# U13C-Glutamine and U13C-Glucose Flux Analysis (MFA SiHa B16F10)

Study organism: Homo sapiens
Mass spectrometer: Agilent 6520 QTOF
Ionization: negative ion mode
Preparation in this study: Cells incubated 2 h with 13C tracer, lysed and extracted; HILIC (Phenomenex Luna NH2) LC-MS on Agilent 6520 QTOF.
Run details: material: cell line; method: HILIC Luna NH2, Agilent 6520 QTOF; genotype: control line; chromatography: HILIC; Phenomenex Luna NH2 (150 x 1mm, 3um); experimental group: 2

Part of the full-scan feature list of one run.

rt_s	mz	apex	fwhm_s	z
1794	194.933	2.1e3	12	-
1794	141.016	9.5e2	33	-
1795	338.899	1.5e3	13	-
1795	143.108	9.8e2	98	-
1795	196.996	9.0e2	14	-
1796	291.100	1.1e3	32	-
1796	440.119	9.4e2	11	-
1797	442.139	9.8e2	11	-
1797	863.565	9.1e2	29	-
1797	393.291	8.7e2	57	-
1798	294.891	1.3e3	11	-
1798	312.985	9.3e2	20	-
1798	354.851	8.4e2	12	-
1799	210.929	2.8e3	158	-
1799	253.019	1.5e3	45	-
1799	209.066	8.4e2	7	-
1801	249.031	1.8e3	23	-
1801	214.915	1.2e3	22	-
1801	150.936	1.1e3	8	-
1802	873.673	2.1e3	131	-
1803	789.548	1.1e3	37	1
1804	846.620	1.3e3	22	-
1805	325.027	1.6e3	32	-
1806	288.909	2.6e3	124	-
1806	306.079	9.5e2	7	-
1807	794.311	2.2e3	67	-
1807	788.544	2.0e3	45	-
1807	287.914	9.6e2	17	-
1808	283.264	2.2e3	98	-
1808	287.909	1.1e3	29	-
1808	823.587	8.8e2	24	-
1810	830.286	1.3e3	44	-
1810	176.928	1.1e3	5	-
1810	312.902	1.0e3	12	-
1811	177.040	1.9e3	340	-
1811	267.149	1.5e3	14	-
1811	795.311	1.3e3	38	-
1812	874.670	1.3e3	138	-
1813	871.689	1.8e3	133	-
1813	831.284	1.2e3	56	1
1813	291.100	1.2e3	10	-
1814	233.046	1.8e3	29	-
1815	435.086	2.0e3	4	-
1815	326.033	1.9e3	15	-
1815	847.631	1.1e3	6	-
1815	171.138	1.1e3	46	-
1816	829.285	1.8e3	59	-
1816	872.687	1.2e3	134	-
1816	329.092	9.9e2	14	-
1816	261.127	8.4e2	24	-
1817	186.973	1.6e3	71	-
1817	150.933	1.1e3	21	-
1817	196.904	9.2e2	9	-
1818	849.615	1.1e3	11	-
1818	132.935	8.8e2	22	-
1819	143.108	1.2e3	27	-
1819	138.937	1.1e3	41	-
1820	726.572	1.4e3	80	-
1820	195.033	9.8e2	53	-
1820	763.563	9.3e2	33	-
1821	156.944	1.9e3	11	-
1821	821.597	9.8e2	25	-
1821	176.928	9.1e2	26	-
1822	294.889	1.1e3	69	-
1822	150.936	9.1e2	10	-
1823	443.129	1.1e3	14	-
1823	407.159	9.0e2	14	-
1824	265.003	8.9e2	50	-
1825	361.188	9.6e2	56	-
1828	211.078	2.5e3	240	-
1828	475.842	2.0e3	47	-
1828	306.074	1.1e3	21	-
1828	264.008	1.1e3	38	-
1828	263.103	8.8e2	12	-
1829	844.606	1.1e3	71	-
1830	253.020	1.9e3	19	-
1830	823.595	9.4e2	16	-
1832	134.973	1.2e3	26	-
1832	214.913	9.6e2	38	-
1833	267.150	9.4e2	7	-
1833	287.912	9.2e2	10	-
1834	358.879	8.6e2	33	-
1835	233.046	2.0e3	51	-
1836	465.150	1.5e3	46	-
1837	356.994	1.2e3	63	-
1838	234.922	2.1e3	175	-
1838	473.846	1.2e3	32	-
1838	334.146	9.8e2	7	-
1838	141.017	9.5e2	10	-
1839	249.032	1.5e3	18	-
1839	434.970	9.4e2	44	-
1840	820.592	1.8e3	104	-
1840	414.870	1.8e3	8	-
1840	285.047	1.7e3	111	-
1840	209.067	9.7e2	57	-
1841	261.056	9.0e2	26	-
1841	272.105	8.8e2	10	-
1842	354.852	1.0e3	21	-
1842	442.136	9.8e2	16	-
1843	289.059	2.1e3	73	-
1843	199.170	1.0e3	26	-
1845	194.932	1.8e3	9	-
1845	334.141	1.0e3	7	-
1845	214.915	8.7e2	11	-
1846	823.591	1.0e3	67	-
1847	364.889	9.7e2	89	-
1847	463.316	9.4e2	13	-
1848	325.030	1.6e3	49	-
1848	138.937	1.1e3	31	-
1848	326.033	1.0e3	12	-
1849	294.887	9.9e2	13	-
1850	194.904	1.0e3	9	-
1851	202.056	9.1e2	10	-
1852	409.237	1.0e3	18	-
1854	318.151	1.3e3	13	-
1854	821.602	1.0e3	32	-
1855	233.044	1.8e3	8	-
1855	214.913	9.0e2	41	-
1857	475.841	2.1e3	79	-
1857	235.181	1.8e3	101	-
1857	354.855	9.0e2	16	-
1857	326.028	8.9e2	11	-
1858	283.264	2.2e3	127	-
1858	275.106	1.9e3	90	-
1858	253.019	1.6e3	22	-
1858	291.098	9.1e2	27	-
1859	822.589	1.8e3	116	-
1859	847.630	1.6e3	12	-
1860	417.070	2.1e3	6	-
1862	249.033	1.5e3	8	-
1863	194.937	2.3e3	71	-
1863	209.066	1.1e3	10	-
1863	442.137	8.6e2	18	-
1864	120.037	1.5e3	160	-
1865	337.900	1.7e3	15	-
1865	249.029	1.6e3	17	-
1866	465.155	1.4e3	7	-
1866	261.057	8.8e2	28	-
1868	274.878	1.2e3	6	-
1868	473.845	1.2e3	69	-
1868	195.034	8.5e2	26	-
1869	253.022	1.5e3	11	-
1870	274.882	1.0e3	48	-
1870	176.928	9.6e2	9	-
1871	327.028	1.1e3	55	-
1871	150.934	1.0e3	68	-
1872	194.935	1.8e3	16	-
1872	728.551	9.9e2	25	-
1873	253.020	1.4e3	17	-
1873	463.323	1.3e3	47	-
1875	261.128	8.6e2	22	-
1876	849.618	1.8e3	122	-
1876	442.135	1.0e3	38	-
1876	267.149	9.7e2	31	-
1877	289.059	2.1e3	109	-
1877	291.099	9.2e2	4	-
1879	249.032	1.7e3	28	-
1879	338.896	1.5e3	19	-
1880	821.597	8.6e2	27	-
1881	334.144	9.9e2	55	-
1881	212.077	9.3e2	47	-
1882	848.611	2.5e3	125	-
1882	465.148	1.6e3	36	-
1882	134.973	9.9e2	119	-
1884	253.018	1.6e3	12	-
1884	370.869	1.2e3	100	-
1884	202.054	8.9e2	38	-
1885	352.857	1.4e3	68	-
1885	267.145	1.2e3	13	-
1885	701.515	8.9e2	48	-
1887	409.236	9.9e2	8	-
1889	257.923	1.1e3	8	-
1889	293.892	1.0e3	14	-
1890	312.905	8.7e2	43	-
1892	272.102	8.6e2	13	-
1893	847.636	1.8e3	128	-
1894	318.148	1.1e3	97	-
1895	326.034	1.1e3	10	-
1897	327.024	8.6e2	7	-
1898	267.151	9.4e2	8	-
1898	729.556	8.9e2	33	-
1898	701.519	8.6e2	6	-
1899	846.626	2.2e3	115	-
1899	356.994	1.1e3	98	-
1900	253.021	1.5e3	12	-
1900	306.076	9.9e2	56	-
1900	261.056	8.8e2	21	-
1902	285.046	1.8e3	131	-
1903	194.937	2.2e3	29	-
1903	233.046	2.2e3	40	-
1903	209.068	9.1e2	34	-
1903	272.104	8.7e2	10	-
1904	205.158	8.8e2	12	-
1905	465.154	1.3e3	11	-
1907	150.935	1.0e3	26	-
1907	176.928	9.6e2	39	-
1909	407.159	8.5e2	21	-
1910	443.131	1.4e3	79	-
1910	434.971	8.4e2	76	-
1911	465.159	1.7e3	6	-
